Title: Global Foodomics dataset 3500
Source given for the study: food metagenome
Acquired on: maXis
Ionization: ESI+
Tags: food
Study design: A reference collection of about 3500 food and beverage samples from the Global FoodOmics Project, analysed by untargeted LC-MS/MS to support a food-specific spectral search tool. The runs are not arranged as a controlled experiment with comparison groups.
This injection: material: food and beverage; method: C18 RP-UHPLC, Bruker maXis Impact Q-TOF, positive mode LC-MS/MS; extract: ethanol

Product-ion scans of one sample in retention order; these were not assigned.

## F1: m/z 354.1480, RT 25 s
   mass/charge      Intensity
       110.071              5
       127.032            100
       128.039             32
       129.102              6
       135.080              7
       136.075             24
       139.032              4
       141.048             23
       156.059             10
       185.038             14
       201.057              4
       202.064             71
       203.068              5
       324.137              9
       354.149              6

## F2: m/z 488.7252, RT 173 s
   mass/charge      Intensity
       120.080            100
       121.083             10
       129.065              5
       143.117              5
       158.092              4
       171.112             10
       173.055              4
       175.118             12
       177.102             16
       191.116              6
       201.122              5
       205.096              8
       255.144             34
       256.147              5
       272.169             12
       276.133             12
       288.080              9
       343.207             31
       344.209              7
       359.119              6
       458.234             18

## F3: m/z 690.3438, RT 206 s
   mass/charge      Intensity
       157.097             10
       157.133             14
       169.095              8
       185.091             21
       185.127             28
       189.085              9
       233.093              9
       251.105             24
       256.127              8
       256.164             10
       268.127             16
       286.137             15
       338.136             11
       399.167              8
       417.179             10
       435.189            100
       436.190             20
       437.186              8
       506.224             19
       687.381             26
       688.384             10
       690.346             12

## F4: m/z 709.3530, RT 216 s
   mass/charge      Intensity
       136.074             25
       153.101              8
       171.148             15
       197.128              5
       199.142             22
       201.105             30
       229.099             31
       230.103              5
       233.094              4
       233.126              7
       251.104             16
       261.123             11
       330.145             12
       348.156            100
       349.159             19
       350.156              6
       362.205              6
       392.162              4
       459.255              5
       511.217             31
       512.220              9
       709.351              9

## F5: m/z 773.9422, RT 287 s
   mass/charge      Intensity
       319.242              5
       337.252             21
       338.255              6
       462.266            100
       463.270             30
       464.268              9
       480.276             27
       481.281              8
       498.287             13
       499.290              4
       516.297              4

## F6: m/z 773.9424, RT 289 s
   mass/charge      Intensity
       319.241              4
       337.252             21
       338.255              6
       462.266            100
       463.269             31
       464.267              9
       480.276             29
       481.280              9
       498.287             14
       499.289              4
       516.296              4

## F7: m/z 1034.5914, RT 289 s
   mass/charge      Intensity
       337.252             11
       462.266            100
       463.270             29
       464.267              8
       480.277             50
       481.280             15
       482.278              4
       498.287             34
       499.290             11
       516.297             13
       517.302              4
      1031.587              9
      1032.590              6

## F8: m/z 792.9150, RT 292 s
   mass/charge      Intensity
       126.022              6
       319.245              9
       337.251             28
       338.257              7
       462.267            100
       463.270             35
       464.267             10
       480.276             25
       481.274              8
       498.284              9
       499.288              4
       500.214             25
       501.216              6
       502.259              5
       518.222              9
       520.268              7
       536.229              4
       538.280             19
       539.285              6
       554.247             15

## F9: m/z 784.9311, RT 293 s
   mass/charge      Intensity
       148.004              5
       227.143              4
       319.241              5
       337.253             26
       338.252              8
       395.253              6
       413.263             10
       462.267            100
       463.269             33
       464.270             10
       480.276             20
       481.276              7
       484.250              8
       498.288             11
       502.258             15
       503.262              4
       520.268             22
       521.271              5
       538.279             59
       539.281             17
       540.273              5
       609.328              7

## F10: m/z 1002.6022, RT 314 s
   mass/charge      Intensity
       464.283            100
       465.286             30
       466.284              8
       482.293             16
       483.296              5

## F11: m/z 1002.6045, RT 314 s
   mass/charge      Intensity
       464.283            100
       465.286             30
       466.284              8
       482.293             15
       483.296              5

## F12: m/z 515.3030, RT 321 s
   mass/charge      Intensity
       145.101              6
       159.117              5
       213.164              5
       227.178              4
       253.194              5
       255.211              5
       399.326            100
       400.329             31
       417.336             12

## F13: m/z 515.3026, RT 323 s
   mass/charge      Intensity
       145.100              6
       159.116              5
       213.163              5
       253.193              4
       255.209              5
       399.325            100
       400.328             33
       401.332              5
       417.336             13

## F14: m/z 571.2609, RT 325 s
   mass/charge      Intensity
        86.096              1
       120.081              1
       129.104              1
       184.075              1
       199.179              1
       216.100              2
       227.171              1
       233.130              1
       312.163              1
       386.198              1
       399.321              1
       457.325              4
       475.338             15
       476.343              4
       491.314              1
       493.335              1
       517.231              1
       535.235              1
       553.251              9
       554.254              4
       555.252              1
       571.259            100

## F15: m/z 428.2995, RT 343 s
   mass/charge      Intensity
       213.162              6
       245.153              6
       337.251              5
       355.262            100
       356.265             25
       373.272              9

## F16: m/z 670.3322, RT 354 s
   mass/charge      Intensity
       120.079             59
       129.100              8
       157.130              8
       159.076             37
       173.094              8
       175.118             11
       187.073             23
       216.110              7
       221.128             10
       232.142             10
       240.137              7
       288.118              9
       334.138              7
       345.224             13
       416.263             19
       417.179              7
       503.292             57
       504.299             14
       602.360             46
       603.365             15
       622.026            100
       623.028             20

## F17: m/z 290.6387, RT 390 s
   mass/charge      Intensity
        86.097              5
       109.066              5
       123.080              5
       125.000             22
       151.111            100
       152.116              5
       162.945              6
       184.073             28
       190.966              7
       198.969              9
       216.975             12
       240.097             11
       275.200              6

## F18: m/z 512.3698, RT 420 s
   mass/charge      Intensity
        86.098              6
        97.101              5
       104.108             79
       105.110              6
       124.999             11
       184.073            100
       185.078              9
       212.052              5
       240.096              6
       313.268             23
       327.288              5
       377.149              6
       379.149              5
       449.200              5
       450.200              5
       459.249              5
       467.207              5
       478.332             18
       479.335              5
       510.355              6
       510.401              7
       512.370             42

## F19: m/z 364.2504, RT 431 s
   mass/charge      Intensity
       126.022            100
       347.253             79

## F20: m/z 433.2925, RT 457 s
   mass/charge      Intensity
       252.164             59
       303.187             79
       304.228             34
       306.240             34
       350.230             52
       369.238             78
       387.251            100
       392.314             50
       400.292             35
       406.293             34
       418.297             81
       433.296             83

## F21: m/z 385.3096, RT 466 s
   mass/charge      Intensity
        95.087             45
       101.061             54
       105.069             39
       107.085             70
       109.101             62
       119.085             70
       121.100             55
       131.085             27
       133.100             79
       135.116             65
       145.101             47
       147.117             88
       149.131             55
       159.117             52
       161.132             84
       163.146             44
       175.148             36
       187.146             34
       201.163             62
       215.179             71
       225.184             32
       385.306            100

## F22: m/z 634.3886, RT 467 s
   mass/charge      Intensity
       127.031             35
       135.080             27
       139.032             10
       156.060             11
       158.073              5
       182.033              5
       184.031              9
       185.034              4
       198.072             15
       200.049              5
       200.078              6
       202.063             24
       243.067             21
       244.075            100
       245.071              9
       246.073              5
       336.137             17
       337.143              6
       378.105              8
       378.149             65
       379.151             19
       634.384             26

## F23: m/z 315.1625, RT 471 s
   mass/charge      Intensity
        97.970              7
       105.032              4
       128.983              5
       133.987              8
       146.995              5
       149.053              4
       151.043              5
       167.038              6
       181.053              4
       185.035              4
       185.051              6
       187.030              5
       199.068              5
       203.058              5
       207.070              4
       215.059              7
       243.090              9
       315.161            100

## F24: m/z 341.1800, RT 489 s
   mass/charge      Intensity
        91.053              2
       128.983              2
       135.118              2
       139.004              2
       148.003              2
       155.037              3
       184.036              2
       189.043              3
       201.047              3
       203.058              2
       205.057              2
       211.067              2
       219.055              2
       223.068              5
       227.062              2
       229.072              3
       241.074              4
       242.080              2
       251.097              4
       263.093              2
       281.105              2
       341.180            100

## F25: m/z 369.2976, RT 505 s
   mass/charge      Intensity
       115.978              2
       119.085              1
       123.010              1
       151.044              1
       197.048              1
       227.065              1
       277.106              1
       367.195             22
       369.297            100

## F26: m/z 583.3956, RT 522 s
   mass/charge      Intensity
       558.012             12
       581.360              5
       583.390            100

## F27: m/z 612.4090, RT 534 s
   mass/charge      Intensity
       609.361              5
       612.415            100

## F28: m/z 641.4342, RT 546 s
   mass/charge      Intensity
       175.132              4
       389.260              5
       641.435            100

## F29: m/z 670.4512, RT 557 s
   mass/charge      Intensity
       184.072              5
       622.027              7
       667.399             13
       670.456            100

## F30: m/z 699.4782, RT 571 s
   mass/charge      Intensity
       184.073             12
       186.126              3
       389.243              3
       447.292              5
       699.476            100

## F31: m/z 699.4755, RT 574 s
   mass/charge      Intensity
       184.074             20
       384.322              9
       385.334              5
       401.348              5
       599.520              3
       603.527              4
       665.597              3
       699.477            100

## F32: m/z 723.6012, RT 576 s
   mass/charge      Intensity
       184.073             19
       185.076              3
       723.601            100

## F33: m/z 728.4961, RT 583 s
   mass/charge      Intensity
       184.072             14
       339.296              2
       389.253              2
       505.338              3
       728.496            100

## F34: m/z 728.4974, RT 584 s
   mass/charge      Intensity
       157.101              2
       184.073             17
       215.146              2
       447.295              2
       505.330              2
       561.359              2
       679.458              2
       728.496            100

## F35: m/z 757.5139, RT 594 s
   mass/charge      Intensity
       117.090              2
       184.073             47
       447.292              2
       619.463              3
       621.411              3
       697.515              3
       755.454              6
       757.517            100

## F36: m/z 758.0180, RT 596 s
   mass/charge      Intensity
       184.074             39
       185.078              3
       389.251              2
       447.292              2
       505.339              2
       563.372              3
       619.473              3
       621.420              2
       697.527              2
       755.458              6
       756.435              3
       756.501             14
       758.017            100

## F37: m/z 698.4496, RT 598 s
   mass/charge      Intensity
       184.074              8
       349.276              4
       514.460              6
       515.466              5
       599.505              3
       601.521              3
       638.455              8
       639.462              3
       675.447              5
       698.450            100

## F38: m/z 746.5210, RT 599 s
   mass/charge      Intensity
       115.075              6
       117.090             10
       184.073            100
       185.073              8
       389.255              6
       505.340              6
       563.381              4
       603.544              7
       605.547              7
       619.404              6
       744.838              4

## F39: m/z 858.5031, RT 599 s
   mass/charge      Intensity
       120.966              7
       146.983              5
       164.007             29
       184.073            100
       185.076             24
       186.077             13
       207.994              4
       487.217              8
       695.471              6
       696.507              4
       717.485             48
       718.494             28
       719.478              7
       815.460             23
       816.465             13
       854.549              8
       855.571              4
       858.502             37

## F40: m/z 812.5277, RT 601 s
   mass/charge      Intensity
       131.085              4
       133.103              4
       145.102              5
       147.117              4
       159.118              4
       161.132              6
       184.072             79
       185.075              9
       354.275              4
       361.275              7
       385.270              4
       671.503            100
       672.507             68
       673.509             11

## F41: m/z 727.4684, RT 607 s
   mass/charge      Intensity
       184.073              8
       299.259              5
       339.288              4
       340.296              2
       533.330              2
       583.476              8
       584.475              7
       704.465              7
       704.973              6
       705.466              2
       727.469            100

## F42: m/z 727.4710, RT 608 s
   mass/charge      Intensity
        87.042              2
       184.075             12
       299.257              4
       339.288              5
       390.277              2
       475.287              3
       533.327              3
       583.473              8
       584.477              2
       704.464              7
       704.978              3
       705.462              2
       707.443              2
       727.472            100

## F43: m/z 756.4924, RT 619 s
   mass/charge      Intensity
        87.044              3
       184.073             45
       185.077              4
       385.268              2
       621.486              6
       649.418              3
       733.489              6
       733.988              4
       753.532              2
       754.528              2
       756.490            100

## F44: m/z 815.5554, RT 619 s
   mass/charge      Intensity
       157.102              1
       184.073             20
       185.079              1
       186.126              2
       337.102              2
       389.251              1
       447.291              1
       465.281              1
       505.332              4
       563.369              1
       621.421              2
       671.507              1
       673.519              7
       674.488              1
       674.524              1
       677.542              2
       679.463              1
       737.500              1
       771.486              1
       812.595              1
       813.077              2
       815.557            100

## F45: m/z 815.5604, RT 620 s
   mass/charge      Intensity
       117.092              1
       126.023              1
       157.102              1
       184.073             18
       185.076              1
       186.125              2
       387.290              1
       389.260              1
       389.303              1
       447.290              2
       466.288              1
       505.331              2
       563.377              2
       621.409              1
       671.496              1
       672.518              1
       673.515              8
       674.514              3
       675.531              1
       679.461              1
       738.513              1
       815.559            100

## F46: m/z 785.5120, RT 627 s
   mass/charge      Intensity
        87.044              2
       184.074             39
       475.285              2
       533.329              2
       591.369              2
       647.504              6
       648.509              2
       762.511              2
       763.020              2
       783.545              2
       785.512            100

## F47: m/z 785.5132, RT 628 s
   mass/charge      Intensity
       184.072             44
       185.079              4
       475.297              3
       533.333              2
       647.500              7
       648.507              3
       707.464              2
       762.517              4
       763.005              2
       783.573              2
       785.513            100

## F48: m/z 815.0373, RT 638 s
   mass/charge      Intensity
       184.072             12
       319.212              2
       359.195              2
       475.287              4
       533.327              3
       591.374              3
       649.417              2
       673.513              3
       707.464              2
       708.465              2
       765.504              2
       791.550              2
       792.029              5
       812.563              2
       815.033            100

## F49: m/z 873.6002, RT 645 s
   mass/charge      Intensity
       157.102              1
       175.134              2
       184.071              4
       186.121              1
       215.144              2
       389.251              1
       447.295              2
       448.301              1
       505.336              3
       506.337              1
       563.377              3
       621.415              3
       679.454              2
       680.451              1
       693.478              2
       737.507              2
       795.548              1
       873.600            100

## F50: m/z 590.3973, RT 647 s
   mass/charge      Intensity
       532.471             17
       587.552             10
       588.407              6
       588.560             10
       590.400            100

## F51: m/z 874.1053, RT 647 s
   mass/charge      Intensity
       117.089              2
       157.102              2
       184.072              4
       447.296              2
       505.332              2
       563.374              1
       621.411              2
       679.461              2
       680.462              2
       737.504              2
       795.532              2
       843.560              1
       872.577              6
       874.103            100

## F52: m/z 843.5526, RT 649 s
   mass/charge      Intensity
       200.122              3
       417.243              5
       475.291              3
       533.339              2
       591.375              3
       649.408              2
       699.534              6
       700.542              7
       707.455              2
       766.494              1
       820.552              3
       821.035              1
       823.548              2
       841.573              2
       843.554            100

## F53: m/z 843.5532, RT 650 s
   mass/charge      Intensity
        87.043              3
       184.070              4
       200.119              4
       475.288              5
       649.410              5
       699.535             10
       700.541              5
       707.456              4
       765.494              3
       820.551              3
       843.557            100

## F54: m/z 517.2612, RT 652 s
   mass/charge      Intensity
       488.225              8
       489.231              5
       502.253              4
       515.356              6
       517.260            100

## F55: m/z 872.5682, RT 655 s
   mass/charge      Intensity
        87.044              2
       184.079              2
       200.118              2
       258.164              1
       417.253              2
       475.294              4
       533.331              3
       591.373              3
       649.400              3
       650.408              2
       707.461              3
       765.493              2
       823.525              1
       850.592              1
       870.091              2
       870.600              3
       872.576            100

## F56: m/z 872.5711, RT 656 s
   mass/charge      Intensity
        87.044              2
       184.069              2
       200.122              2
       215.166              1
       359.206              1
       417.249              3
       475.287              2
       533.324              3
       591.369              3
       592.361              1
       649.410              3
       707.451              3
       765.489              2
       823.543              1
       849.573              1
       850.073              1
       850.555              1
       870.103              2
       870.592              2
       872.575            100

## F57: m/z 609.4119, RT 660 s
   mass/charge      Intensity
       159.079              4
       203.094              5
       505.339              6
       609.412            100

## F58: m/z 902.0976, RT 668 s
   mass/charge      Intensity
        87.043              1
       417.248              2
       475.288              4
       533.332              3
       591.375              3
       649.417              3
       707.456              3
       708.454              2
       765.500              2
       823.534              1
       899.615              1
       900.451              2
       902.099            100

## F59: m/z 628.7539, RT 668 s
   mass/charge      Intensity
       389.254              5
       513.263              5
       625.388              5
       628.760            100

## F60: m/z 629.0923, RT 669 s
   mass/charge      Intensity
       351.227              3
       467.307              2
       621.412              2
       629.093            100

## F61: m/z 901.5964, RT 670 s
   mass/charge      Intensity
        99.081              3
       200.125              2
       417.244              2
       475.295              3
       591.372              3
       649.418              3
       707.452              2
       765.500              3
       766.479              2
       899.111              4
       899.636              3
       901.596            100

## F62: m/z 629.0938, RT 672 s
   mass/charge      Intensity
       117.089              5
       175.127              2
       409.263              2
       447.294              3
       467.310              2
       496.827              2
       505.335              5
       563.379              2
       629.092            100

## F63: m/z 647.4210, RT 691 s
   mass/charge      Intensity
       117.091              6
       175.132              4
       380.237              4
       438.279              5
       447.294              4
       505.324              6
       632.089              9
       647.421            100
